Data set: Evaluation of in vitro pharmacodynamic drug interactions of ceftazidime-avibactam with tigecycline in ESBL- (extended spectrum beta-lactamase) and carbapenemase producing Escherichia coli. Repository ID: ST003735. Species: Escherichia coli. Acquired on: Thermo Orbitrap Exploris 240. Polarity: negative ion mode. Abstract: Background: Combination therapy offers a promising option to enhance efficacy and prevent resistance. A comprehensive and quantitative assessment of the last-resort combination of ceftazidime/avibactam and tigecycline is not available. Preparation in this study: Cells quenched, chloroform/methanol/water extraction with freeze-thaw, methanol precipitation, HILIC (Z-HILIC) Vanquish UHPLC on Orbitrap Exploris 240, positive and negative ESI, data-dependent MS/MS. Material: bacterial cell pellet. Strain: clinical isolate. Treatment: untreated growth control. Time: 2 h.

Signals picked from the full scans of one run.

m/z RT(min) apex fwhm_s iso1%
425.2582 0.75 1.7e6 3 -
567.5357 0.75 1.5e6 3 44
295.2643 0.75 1.4e6 6 26
167.1443 0.75 1.2e6 4 -
353.2010 0.75 1.0e6 3 -
381.3380 0.75 8.5e5 6 27
224.0280 0.75 5.3e5 2 -
469.2842 0.75 5.2e5 3 -
397.2257 0.75 4.9e5 3 -
680.4672 0.75 4.9e5 3 -
432.2796 0.75 3.9e5 4 -
402.2325 0.75 3.9e5 4 -
687.4963 0.75 3.7e5 4 -
393.2685 0.75 3.3e5 4 -
403.2894 0.75 3.1e5 5 -
134.8663 0.75 3.1e5 7 -
417.2122 0.75 2.9e5 4 -
616.4693 0.75 2.8e5 5 -
251.1655 0.75 2.6e5 6 -
467.4470 0.75 2.6e5 5 -
225.0252 0.75 2.6e5 7 -
539.5046 0.76 2.1e6 3 30
309.1745 0.76 1.6e6 4 -
351.2213 0.76 1.6e6 4 18
249.1498 0.76 1.4e6 4 -
353.3067 0.76 1.3e6 5 18
686.4202 0.76 1.1e6 3 -
120.9013 0.76 1.0e6 8 -
191.1080 0.76 1.0e6 4 -
240.0594 0.76 9.7e5 4 -
254.1400 0.76 8.3e5 4 -
355.3222 0.76 8.1e5 4 -
70.8167 0.76 6.6e5 4 -
489.3254 0.76 6.0e5 5 -
595.5672 0.76 5.2e5 3 -
177.0923 0.76 5.2e5 3 -
279.1638 0.76 5.0e5 3 -
314.1612 0.76 4.8e5 3 -
345.2288 0.76 4.4e5 4 -
365.2372 0.76 4.2e5 4 -
525.4894 0.76 4.1e5 4 -
329.2338 0.76 4.0e5 7 -
461.2943 0.76 3.7e5 5 -
355.2860 0.76 3.5e5 6 -
259.2280 0.76 3.4e5 5 -
323.1901 0.76 3.1e5 5 -
383.3541 0.76 2.8e5 6 -
419.2656 0.76 2.5e5 8 -
341.2701 0.76 2.3e5 7 -
279.2331 0.77 1.2e6 6 29
299.2017 0.77 1.2e6 5 -
511.4735 0.77 9.6e5 4 -
63.8088 0.77 5.7e5 3 -
275.2228 0.77 5.7e5 6 -
317.1608 0.77 4.8e5 8 -
225.1498 0.77 4.5e5 9 -
666.4519 0.77 4.3e5 4 -
333.2651 0.77 3.7e5 6 -
315.2541 0.77 3.4e5 6 -
334.1772 0.77 3.4e5 4 -
317.1972 0.77 3.1e5 8 -
367.2860 0.77 3.1e5 4 -
285.1710 0.77 3.1e5 5 -
331.2127 0.77 3.1e5 7 -
329.2701 0.77 3.0e5 7 -
337.2751 0.77 2.4e5 8 -
385.2236 0.77 2.3e5 6 -
401.2187 0.77 2.2e5 8 -
169.0872 0.78 1.8e6 3 -
179.1078 0.78 8.7e5 5 -
206.1188 0.78 7.5e5 3 -
233.0819 0.78 7.2e5 4 -
301.1659 0.78 6.2e5 8 -
137.0246 0.78 6.0e5 4 -
199.1340 0.78 4.4e5 4 -
337.1846 0.78 4.0e5 5 -
359.2081 0.78 3.6e5 6 -
163.0766 0.78 3.5e5 2 -
405.2502 0.78 3.3e5 3 -
273.2075 0.78 3.2e5 5 -
397.3331 0.78 3.0e5 9 -
333.2287 0.78 3.0e5 7 -
435.2248 0.78 2.9e5 9 -
361.2237 0.78 2.9e5 9 -
287.1501 0.78 2.5e5 3 -
343.2132 0.78 2.0e5 9 -
225.1135 0.79 5.5e5 7 -
195.0777 0.79 3.8e5 4 -
341.3064 0.79 3.7e5 6 -
301.2021 0.79 3.3e5 6 -
233.1759 0.79 2.4e5 8 -
178.1239 0.79 2.4e5 4 -
391.1982 0.79 2.1e5 6 -
283.1553 0.80 5.9e5 6 -
286.2026 0.80 3.1e5 4 -
357.1925 0.80 2.9e5 6 -
389.2188 0.80 2.8e5 5 -
301.2386 0.80 2.8e5 6 -
652.4362 0.80 2.6e5 2 -
743.4865 0.80 2.1e5 4 -
